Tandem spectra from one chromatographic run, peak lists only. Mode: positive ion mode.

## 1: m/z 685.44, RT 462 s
158.96 290
169.92 285
180.85 238
195.61 279
226.95 505
297.27 256
333.30 314
371.17 349
431.36 238
445.38 244
599.46 250
663.76 314
683.61 267
685.44 999

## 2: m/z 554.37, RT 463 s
47.51 194
102.30 189
105.07 175
148.01 204
155.14 208
166.95 189
258.15 204
264.16 180
312.26 218
344.23 180
360.84 199
392.85 199
551.32 237
554.37 999

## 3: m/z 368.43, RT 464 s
59.37 121
117.06 160
184.89 135
190.98 121
201.39 156
253.15 121
255.13 142
259.33 205
295.16 73
325.31 156
330.26 66
368.42 999
368.62 149
368.70 52

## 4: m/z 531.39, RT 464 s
231.11 281
261.15 241
291.79 276
301.21 247
316.48 241
321.22 258
357.23 270
361.92 316
411.32 241
471.36 281
489.28 247
494.80 281
497.22 253
531.38 999

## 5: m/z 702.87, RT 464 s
86.96 247
90.98 301
211.13 257
226.95 999
240.92 228
283.26 238
330.17 238
367.23 223
463.26 271
537.47 354
559.46 286
622.92 228
637.23 238
699.56 325

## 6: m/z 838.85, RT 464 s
149.88 285
158.97 303
207.13 333
226.95 999
233.07 303
299.03 279
329.26 291
362.93 599
368.43 272
451.86 309
502.15 327
623.88 381
635.87 285
639.35 285

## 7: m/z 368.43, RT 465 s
50.18 72
157.30 99
163.95 96
165.13 110
166.16 80
186.90 123
275.19 45
295.10 104
302.15 123
307.08 83
334.46 155
368.43 999
368.71 53
368.76 45

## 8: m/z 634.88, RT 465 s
158.96 486
174.58 228
179.07 215
226.95 999
305.18 219
357.07 197
387.15 180
391.27 188
393.30 180
511.96 241
518.31 219
529.32 180
615.71 219
631.50 193

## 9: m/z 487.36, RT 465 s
165.08 206
167.07 216
191.06 201
210.84 330
236.98 211
238.91 190
244.89 221
331.89 232
350.14 201
404.34 185
485.33 221
487.29 227
487.36 999
487.74 273

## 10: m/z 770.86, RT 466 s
135.00 178
136.01 178
144.40 226
158.96 801
226.95 999
235.13 194
259.06 218
275.92 170
409.27 218
558.30 174
561.36 182
678.12 202
686.80 182
770.59 198

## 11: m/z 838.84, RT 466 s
158.96 771
226.95 999
249.10 331
284.33 342
291.25 308
333.28 251
362.93 508
405.23 245
430.91 457
540.84 274
557.48 285
659.48 245
711.15 274
838.57 257

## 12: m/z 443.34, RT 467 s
84.16 147
121.06 95
181.09 182
185.12 93
222.89 128
249.07 112
289.25 133
334.16 117
373.21 114
383.16 122
385.23 101
401.15 136
415.28 114
443.34 999

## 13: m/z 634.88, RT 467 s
158.96 712
226.95 999
230.92 254
322.25 292
362.82 265
425.77 260
484.54 353
534.97 254
593.62 265
598.39 254
614.08 260
614.87 265
631.35 315
632.42 287

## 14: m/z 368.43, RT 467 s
60.64 101
180.04 141
231.20 154
243.01 151
244.13 107
268.27 88
281.85 151
295.01 163
309.15 122
324.32 113
325.36 107
352.39 122
368.43 999
368.49 88

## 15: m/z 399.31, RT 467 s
87.74 149
130.99 167
140.96 181
193.01 195
198.97 186
225.15 186
283.26 205
331.18 195
339.23 195
383.92 177
389.34 251
397.33 246
399.25 163
399.31 999

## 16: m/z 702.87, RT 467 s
66.12 289
120.97 333
123.04 609
127.22 358
127.68 320
158.96 509
226.95 999
227.95 333
229.01 308
312.25 314
371.16 547
384.83 308
547.32 308
698.94 314

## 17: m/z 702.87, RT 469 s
67.00 249
104.07 259
122.50 254
158.96 735
164.01 477
226.95 999
227.96 390
278.17 269
458.87 279
563.50 340
673.20 309
678.43 259
679.15 340
699.60 269

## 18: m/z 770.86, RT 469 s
83.13 183
90.98 223
158.96 341
179.10 183
182.17 187
226.95 999
229.96 240
244.89 191
328.84 191
362.93 280
371.14 203
379.93 183
485.06 187
770.98 227

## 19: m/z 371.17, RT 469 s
77.61 231
167.11 140
169.52 120
171.80 219
240.95 124
242.99 178
303.19 149
313.18 231
353.50 165
368.43 999
368.50 157
369.43 136
369.48 231
371.16 371

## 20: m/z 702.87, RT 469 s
47.83 280
138.44 339
158.97 725
226.95 999
262.37 297
330.58 285
386.90 357
439.78 303
563.50 280
589.69 274
658.45 274
673.54 268
699.65 363
700.43 315

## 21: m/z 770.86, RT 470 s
55.14 252
158.96 453
205.78 278
213.02 376
226.95 999
235.04 268
240.47 273
361.25 258
362.93 762
371.18 258
477.34 237
640.71 314
728.47 237
767.53 283

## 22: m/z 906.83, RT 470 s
158.96 390
166.39 257
226.95 999
233.07 210
239.49 189
252.89 176
294.94 189
362.92 296
371.18 193
388.85 227
430.95 223
439.26 232
711.43 210
715.72 317

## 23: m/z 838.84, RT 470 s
65.18 359
136.45 241
158.96 410
226.95 999
282.17 303
294.94 410
372.19 258
457.34 264
524.82 241
559.50 241
597.26 247
602.87 275
630.52 230
837.22 342

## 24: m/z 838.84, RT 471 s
136.89 225
158.97 303
213.43 218
216.92 225
226.95 999
227.96 198
296.89 229
303.16 190
362.92 249
362.94 222
431.90 218
587.32 198
595.09 237
699.08 194

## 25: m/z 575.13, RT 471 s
62.28 460
243.09 358
258.13 284
261.14 329
264.12 307
361.26 267
371.16 999
372.16 284
504.80 255
514.43 244
571.01 250
573.27 295
575.32 346
575.39 431

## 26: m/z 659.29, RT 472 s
263.13 32
291.09 31
339.04 32
391.16 53
392.16 55
393.15 33
439.20 72
440.19 32
495.26 36
513.97 31
521.98 35
544.34 31
657.63 44
659.29 999

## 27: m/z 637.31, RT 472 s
147.12 372
226.95 179
260.99 127
337.02 999
393.09 413
469.11 178
525.18 446
526.18 107
527.19 108
581.24 872
582.24 466
583.24 215
635.41 119
637.31 131

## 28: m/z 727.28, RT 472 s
49.09 73
158.97 75
226.95 71
435.28 90
534.15 69
648.85 69
658.99 81
659.29 999
659.39 69
660.29 507
661.31 140
677.28 74
685.44 233
686.43 85

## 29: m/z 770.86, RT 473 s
47.29 220
132.98 211
158.96 788
182.89 220
226.95 416
332.17 250
362.93 240
427.30 230
430.91 358
474.82 225
659.29 999
660.25 225
768.66 215
770.68 284

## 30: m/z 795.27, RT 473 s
89.11 90
158.96 94
185.98 96
277.18 92
526.00 104
538.90 114
558.81 96
659.29 999
660.28 320
661.29 208
727.27 110
728.27 102
795.54 118
795.55 126

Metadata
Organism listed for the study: Actinomyces
MS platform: maXis
Project: ICBG Stuffs Upload
Keywords: proteomics
